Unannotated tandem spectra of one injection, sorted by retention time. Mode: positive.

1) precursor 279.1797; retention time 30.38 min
Peak m/z: 171.0137,225.0970,153.0032,207.0864,149.0232,155.0188,209.1021,137.0084,279.1801,172.0134
Relative: 1000,690,626,319,214,188,171,159,129,58

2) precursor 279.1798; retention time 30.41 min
Peak m/z: 171.0137,225.0970,153.0032,207.0863,149.0231,155.0188,209.1021,137.0083,279.1799,226.0984
Relative: 1000,658,556,337,258,198,169,143,121,58

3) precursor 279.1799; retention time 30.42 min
Peak m/z: 171.0137,225.0970,153.0032,207.0864,149.0231,155.0187,209.1020,137.0084,279.1799,226.0982
Relative: 1000,698,637,339,257,184,173,172,125,65

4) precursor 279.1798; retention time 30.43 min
Peak m/z: 171.0137,153.0032,225.0969,207.0863,149.0232,137.0084,155.0188,209.1021,279.1801,172.0134
Relative: 1000,651,629,318,241,192,174,163,108,63

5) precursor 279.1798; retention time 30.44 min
Peak m/z: 171.0137,153.0032,225.0969,207.0863,149.0231,137.0083,155.0188,209.1021,279.1800,226.0978
Relative: 1000,750,645,324,303,236,195,161,108,57

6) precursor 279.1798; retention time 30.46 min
Peak m/z: 171.0137,225.0970,153.0032,207.0864,149.0232,137.0083,155.0190,209.1020,279.1808,172.0133
Relative: 1000,653,579,304,250,192,181,152,122,66

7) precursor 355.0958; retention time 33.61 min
Peak m/z: 57.0706,156.1381,100.0762
Relative: 1000,373,104

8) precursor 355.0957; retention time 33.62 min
Peak m/z: 57.0706,156.1381,100.0761
Relative: 1000,338,103

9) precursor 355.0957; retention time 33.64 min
Peak m/z: 57.0706,156.1381,100.0760
Relative: 1000,375,114

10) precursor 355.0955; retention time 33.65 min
Peak m/z: 57.0705,156.1381,100.0761
Relative: 1000,350,120

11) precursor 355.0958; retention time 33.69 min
Peak m/z: 57.0706,156.1381,100.0759
Relative: 1000,370,115

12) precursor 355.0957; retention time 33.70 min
Peak m/z: 57.0706,156.1382,100.0761
Relative: 1000,399,132

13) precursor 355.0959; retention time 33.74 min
Peak m/z: 57.0706,156.1381,100.0760
Relative: 1000,336,109

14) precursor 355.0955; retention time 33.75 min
Peak m/z: 57.0706,156.1382,100.0761
Relative: 1000,344,130

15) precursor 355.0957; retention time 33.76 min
Peak m/z: 57.0706,156.1381,100.0760
Relative: 1000,397,127

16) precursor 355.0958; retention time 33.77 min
Peak m/z: 57.0706,156.1381,100.0761
Relative: 1000,372,115

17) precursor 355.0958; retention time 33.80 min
Peak m/z: 57.0706,156.1382,100.0760
Relative: 1000,334,123

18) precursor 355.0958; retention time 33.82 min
Peak m/z: 57.0706,156.1382,100.0760
Relative: 1000,380,100

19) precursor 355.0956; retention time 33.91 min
Peak m/z: 57.0706,156.1382,100.0760
Relative: 1000,347,119

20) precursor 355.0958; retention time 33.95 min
Peak m/z: 57.0706,156.1380,100.0761
Relative: 1000,369,127

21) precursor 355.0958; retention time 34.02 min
Peak m/z: 57.0706,156.1382,100.0761
Relative: 1000,345,116

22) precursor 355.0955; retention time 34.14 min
Peak m/z: 57.0706,156.1382,100.0760
Relative: 1000,308,103

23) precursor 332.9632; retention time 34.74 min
Peak m/z: 166.9856,332.9638,240.2680,91.0546,165.9778
Relative: 1000,796,55,54,48

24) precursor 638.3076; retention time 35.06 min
Peak m/z: 525.1795,581.2419,582.2452,526.1827,337.0229,393.0856,469.1168,394.0888,470.1199,147.1166
Relative: 1000,968,771,586,578,528,303,158,126,102

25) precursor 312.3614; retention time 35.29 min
Peak m/z: 312.3611,60.0814,95.0856,109.1014,69.0705,57.0706,83.0860,97.1012,71.0860,81.0702
Relative: 1000,11,11,10,10,10,9,7,6,6

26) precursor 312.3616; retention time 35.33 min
Peak m/z: 312.3610,69.0703,57.0705,83.0860,109.1012,60.0813,95.0861,71.0859,97.1012,81.0701
Relative: 1000,9,9,8,7,7,7,6,5,5

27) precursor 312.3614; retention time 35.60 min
Peak m/z: 312.3611,60.0812,57.0706,69.0705,71.0860,109.1015,95.0856,83.0858,81.0702,123.1165
Relative: 1000,11,11,10,9,9,8,8,7,6

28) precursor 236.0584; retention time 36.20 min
Peak m/z: 116.0529,172.1151,57.0706,59.9909,236.0590
Relative: 1000,830,434,222,110

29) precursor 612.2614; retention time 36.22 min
Peak m/z: 116.0530,172.1152,57.0707,59.9909,204.0872,236.0591,89.0423
Relative: 1000,593,460,213,120,114,42

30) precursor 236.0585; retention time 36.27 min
Peak m/z: 116.0529,172.1151,57.0705,59.9909,236.0589
Relative: 1000,698,490,223,102

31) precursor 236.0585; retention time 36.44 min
Peak m/z: 116.0529,172.1151,57.0706,236.0596,59.9909,157.0759
Relative: 1000,782,406,153,140,42

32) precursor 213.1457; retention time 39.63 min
Peak m/z: 213.1457,139.0024
Relative: 1000,16

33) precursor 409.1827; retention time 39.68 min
Peak m/z: 116.0530,172.1152,57.0706,204.0873,59.9909,89.0424,55.0549
Relative: 1000,547,510,203,198,88,49

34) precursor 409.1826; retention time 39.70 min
Peak m/z: 116.0530,172.1153,57.0706,204.0875,59.9909,89.0424,55.0549
Relative: 1000,624,486,248,217,85,45

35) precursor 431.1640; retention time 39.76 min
Peak m/z: 116.0530,172.1152,227.0770,57.0706,59.9909,204.0870,136.0500
Relative: 1000,699,464,456,228,83,64

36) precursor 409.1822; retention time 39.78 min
Peak m/z: 116.0530,172.1152,57.0706,204.0872,59.9909,89.0424,55.0550
Relative: 1000,605,441,236,201,61,60

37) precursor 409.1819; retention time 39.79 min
Peak m/z: 116.0530,172.1153,57.0706,59.9909,204.0874
Relative: 1000,580,492,245,164

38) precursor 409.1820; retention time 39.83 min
Peak m/z: 116.0530,172.1152,57.0706,204.0874,59.9909,89.0424,55.0549
Relative: 1000,593,486,251,225,49,40

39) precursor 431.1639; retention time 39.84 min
Peak m/z: 116.0530,172.1152,227.0771,57.0706,59.9909,204.0870
Relative: 1000,685,458,365,205,47

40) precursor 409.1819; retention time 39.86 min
Peak m/z: 116.0530,172.1152,57.0706,59.9909,204.0875,89.0424
Relative: 1000,509,468,246,200,51

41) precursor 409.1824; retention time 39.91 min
Peak m/z: 116.0530,172.1152,57.0706,204.0873,59.9909,89.0424,55.0549
Relative: 1000,651,439,270,195,64,46

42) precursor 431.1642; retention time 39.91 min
Peak m/z: 116.0530,172.1151,57.0706,227.0769,59.9909
Relative: 1000,644,433,386,208

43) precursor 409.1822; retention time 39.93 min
Peak m/z: 116.0530,172.1153,57.0706,204.0874,59.9909,89.0424,128.1431
Relative: 1000,633,404,244,217,53,41

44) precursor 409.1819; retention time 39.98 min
Peak m/z: 116.0529,172.1152,57.0706,59.9909,204.0872,55.0549,89.0423
Relative: 1000,595,449,242,227,45,40

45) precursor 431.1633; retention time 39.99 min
Peak m/z: 116.0529,172.1151,227.0769,57.0705,59.9909
Relative: 1000,659,562,491,223

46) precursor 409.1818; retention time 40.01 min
Peak m/z: 116.0530,172.1152,57.0706,204.0873,59.9909,89.0421,55.0549
Relative: 1000,601,448,245,224,53,46

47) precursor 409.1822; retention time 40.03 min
Peak m/z: 116.0530,172.1152,57.0706,59.9909,204.0875,89.0422,55.0549
Relative: 1000,513,509,240,205,58,45

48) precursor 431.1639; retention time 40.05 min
Peak m/z: 116.0530,172.1154,227.0774,57.0706,59.9909
Relative: 1000,645,499,408,187

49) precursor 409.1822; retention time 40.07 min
Peak m/z: 116.0530,172.1152,57.0706,204.0874,59.9909,89.0422
Relative: 1000,572,448,218,209,60

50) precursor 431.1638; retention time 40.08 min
Peak m/z: 116.0529,57.0706,172.1153,227.0770,59.9909
Relative: 1000,503,492,304,201

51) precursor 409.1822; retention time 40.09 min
Peak m/z: 116.0530,172.1150,57.0706,204.0874,59.9910
Relative: 1000,517,475,247,240

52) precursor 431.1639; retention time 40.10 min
Peak m/z: 116.0530,172.1150,227.0769,57.0706,59.9908
Relative: 1000,720,429,379,212

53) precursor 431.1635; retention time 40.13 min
Peak m/z: 116.0530,172.1148,57.0705,227.0770,59.9910
Relative: 1000,584,387,378,197

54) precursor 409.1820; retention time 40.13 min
Peak m/z: 116.0530,172.1152,57.0705,204.0873,59.9909,89.0424
Relative: 1000,640,392,243,190,62

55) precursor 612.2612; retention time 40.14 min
Peak m/z: 116.0530,172.1152,57.0706,59.9909,204.0872,236.0595
Relative: 1000,667,449,254,141,96

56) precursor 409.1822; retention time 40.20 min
Peak m/z: 116.0530,172.1152,57.0706,204.0873,59.9909,55.0550,89.0424
Relative: 1000,649,463,252,252,50,47

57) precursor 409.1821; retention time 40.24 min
Peak m/z: 116.0529,172.1153,57.0706,204.0872,59.9909,89.0423,128.1434,55.0549
Relative: 1000,566,475,246,209,74,41,41

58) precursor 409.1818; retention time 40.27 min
Peak m/z: 116.0529,57.0705,172.1152,204.0873,59.9909,89.0424,55.0550
Relative: 1000,507,485,236,217,73,54

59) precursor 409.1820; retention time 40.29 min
Peak m/z: 116.0530,172.1152,57.0706,59.9909,204.0874,89.0421,55.0550
Relative: 1000,585,507,238,222,62,45

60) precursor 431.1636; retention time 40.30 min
Peak m/z: 116.0529,172.1150,227.0771,57.0706,59.9909,204.0870,97.0194
Relative: 1000,605,545,319,226,46,40

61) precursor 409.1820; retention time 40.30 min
Peak m/z: 116.0529,57.0705,172.1152,204.0871,59.9909,89.0423
Relative: 1000,531,524,233,190,71

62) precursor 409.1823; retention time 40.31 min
Peak m/z: 116.0530,172.1152,57.0706,204.0874,59.9910,89.0425,55.0548
Relative: 1000,796,400,233,214,67,41

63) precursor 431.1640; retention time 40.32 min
Peak m/z: 116.0530,172.1152,227.0768,57.0706,59.9909
Relative: 1000,635,473,364,214

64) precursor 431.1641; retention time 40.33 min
Peak m/z: 116.0531,172.1153,57.0706,227.0770,59.9910,97.0197
Relative: 1000,610,408,339,184,47

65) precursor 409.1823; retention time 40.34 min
Peak m/z: 116.0530,172.1151,57.0706,204.0876,59.9909,89.0424,55.0548
Relative: 1000,688,550,279,264,54,44

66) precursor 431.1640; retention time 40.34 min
Peak m/z: 116.0530,172.1151,227.0769,57.0706,59.9909
Relative: 1000,668,464,458,227

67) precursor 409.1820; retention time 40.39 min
Peak m/z: 116.0529,172.1152,57.0706,59.9909,204.0873,89.0424
Relative: 1000,575,504,221,193,83

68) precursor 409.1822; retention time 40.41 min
Peak m/z: 116.0529,172.1152,57.0705,204.0875,59.9908,89.0423,128.1428,55.0549
Relative: 1000,552,508,226,223,58,43,40

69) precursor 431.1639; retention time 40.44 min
Peak m/z: 116.0529,172.1151,227.0768,57.0704,59.9909
Relative: 1000,639,465,426,266

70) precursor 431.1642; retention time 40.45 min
Peak m/z: 116.0529,172.1152,227.0768,57.0705,59.9909
Relative: 1000,669,472,428,227

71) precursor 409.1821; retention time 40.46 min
Peak m/z: 116.0530,172.1152,57.0706,59.9909,204.0872,89.0423,55.0549
Relative: 1000,541,516,258,236,61,48

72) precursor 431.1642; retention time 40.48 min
Peak m/z: 116.0529,172.1151,57.0706,227.0768,59.9909
Relative: 1000,504,469,285,181

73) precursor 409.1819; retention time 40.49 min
Peak m/z: 116.0529,172.1151,57.0705,204.0874,59.9909,89.0423
Relative: 1000,564,449,246,221,67

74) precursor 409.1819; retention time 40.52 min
Peak m/z: 116.0530,172.1152,57.0706,59.9909,204.0873,55.0550,89.0424
Relative: 1000,634,541,263,254,58,55

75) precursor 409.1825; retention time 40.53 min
Peak m/z: 116.0530,172.1152,57.0706,59.9909,204.0874,89.0424,55.0549
Relative: 1000,589,471,225,223,71,46

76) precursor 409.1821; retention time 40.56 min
Peak m/z: 116.0531,172.1151,57.0706,204.0870,59.9910,89.0420,55.0548
Relative: 1000,634,476,241,240,48,47

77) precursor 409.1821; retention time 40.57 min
Peak m/z: 116.0530,172.1153,57.0706,59.9909,204.0876,89.0422,55.0549
Relative: 1000,542,466,244,232,62,44

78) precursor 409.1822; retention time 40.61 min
Peak m/z: 116.0530,172.1152,57.0706,59.9908,204.0874,89.0423
Relative: 1000,652,459,239,222,65

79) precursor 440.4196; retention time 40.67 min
Peak m/z: 324.3254,369.3832,129.1021,325.3287,370.3868,174.1597
Relative: 1000,491,259,96,46,46

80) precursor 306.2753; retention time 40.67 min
Peak m/z: 306.2763,167.9932,125.0997
Relative: 1000,271,52

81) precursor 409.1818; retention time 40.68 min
Peak m/z: 116.0529,172.1152,57.0706,204.0872,59.9909,89.0423,128.1431,55.0550
Relative: 1000,621,453,232,179,61,47,44

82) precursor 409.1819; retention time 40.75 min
Peak m/z: 116.0529,172.1151,57.0705,204.0872,59.9909,89.0424,55.0548
Relative: 1000,591,449,227,223,52,48

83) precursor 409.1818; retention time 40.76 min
Peak m/z: 116.0529,172.1151,57.0705,204.0873,59.9909,89.0421
Relative: 1000,585,462,222,220,72

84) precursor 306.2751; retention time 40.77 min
Peak m/z: 306.2759,167.9932,57.0705,289.2969
Relative: 1000,454,94,52

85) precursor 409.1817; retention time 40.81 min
Peak m/z: 116.0529,172.1151,57.0705,204.0869,59.9909,89.0419
Relative: 1000,621,515,250,219,55

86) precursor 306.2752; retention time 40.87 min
Peak m/z: 306.2757,167.9933,57.0705
Relative: 1000,379,100

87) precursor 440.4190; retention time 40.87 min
Peak m/z: 324.3254,369.3832,129.1021,325.3287,370.3868
Relative: 1000,408,226,98,41

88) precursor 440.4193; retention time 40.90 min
Peak m/z: 324.3255,369.3831,129.1022,325.3286,370.3848
Relative: 1000,467,252,87,58

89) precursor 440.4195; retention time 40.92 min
Peak m/z: 324.3254,369.3831,129.1022,325.3285,370.3869
Relative: 1000,477,238,93,50

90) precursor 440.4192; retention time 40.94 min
Peak m/z: 324.3254,369.3832,129.1021,325.3284,370.3866
Relative: 1000,430,217,80,45

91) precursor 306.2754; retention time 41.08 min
Peak m/z: 306.2768,167.9936,57.0706,222.1229,83.0860,186.1589,150.9486,147.0220
Relative: 1000,563,369,64,60,57,56,52

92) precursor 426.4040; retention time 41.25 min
Peak m/z: 115.0867,338.3410,381.3470,324.3256,355.3673
Relative: 1000,365,200,154,50

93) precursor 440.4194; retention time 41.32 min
Peak m/z: 324.3254,369.3831,129.1022,325.3284
Relative: 1000,444,180,83

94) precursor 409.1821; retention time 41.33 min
Peak m/z: 116.0529,172.1152,57.0705,59.9908,204.0871,89.0425
Relative: 1000,551,514,255,230,75

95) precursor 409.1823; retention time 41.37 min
Peak m/z: 116.0529,172.1151,57.0706,204.0869,59.9908,89.0423,128.1428,55.0549
Relative: 1000,643,429,221,190,73,47,42

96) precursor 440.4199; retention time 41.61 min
Peak m/z: 324.3254,369.3832,129.1021,325.3293
Relative: 1000,416,162,89

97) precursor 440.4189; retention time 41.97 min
Peak m/z: 324.3255,369.3832,129.1021,325.3285,370.3860
Relative: 1000,439,158,93,49

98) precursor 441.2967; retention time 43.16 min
Peak m/z: 324.3255,369.3832,370.3866,325.3289,129.1022,441.2970,174.1597
Relative: 1000,817,333,302,195,186,55

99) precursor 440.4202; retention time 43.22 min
Peak m/z: 324.3254,369.3833,129.1021,325.3293
Relative: 1000,415,158,84

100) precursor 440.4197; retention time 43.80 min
Peak m/z: 324.3255,369.3831,129.1022,325.3291,370.3866,130.1589
Relative: 1000,485,150,80,46,42

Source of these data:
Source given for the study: environmental samples
Sample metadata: method: carboxylic derivatization
Data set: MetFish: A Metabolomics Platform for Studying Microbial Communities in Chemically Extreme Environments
